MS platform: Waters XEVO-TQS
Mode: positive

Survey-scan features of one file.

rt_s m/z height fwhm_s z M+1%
850 761.195 1.1e7 11 - -
851 335.076 1.2e7 11 - -
851 335.140 1.2e7 11 - -
851 687.267 1.0e7 19 - -
853 460.608 1.1e7 4 - -
854 335.268 1.1e7 20 - -
855 570.643 1.1e7 62 - -
855 267.794 9.7e6 17 - -
856 91.159 1.2e7 25 - -
856 90.967 1.0e7 7 - -
859 487.941 1.1e7 15 - -
860 90.903 1.1e7 17 - -
861 488.325 1.1e7 5 - -
864 91.031 1.1e7 22 - -
865 761.131 1.1e7 13 - -
867 268.562 1.1e7 20 - -
867 335.204 1.1e7 7 - -
868 570.707 1.1e7 12 - -
871 335.140 1.0e7 18 - -
876 761.131 1.1e7 23 - -
878 687.203 1.2e7 14 - -
878 335.076 1.1e7 10 - -
878 267.794 1.0e7 7 - -
885 535.501 1.1e7 12 - -
885 335.204 1.1e7 8 - -
886 612.377 1.1e7 25 - -
887 335.268 1.0e7 7 - -
888 91.095 1.1e7 22 - -
888 487.941 1.0e7 11 - -
888 388.720 9.8e6 7 - -
889 326.690 1.1e7 11 - -
889 750.890 9.6e6 12 - -
890 362.858 1.0e7 14 - -
891 91.223 1.0e7 12 - -
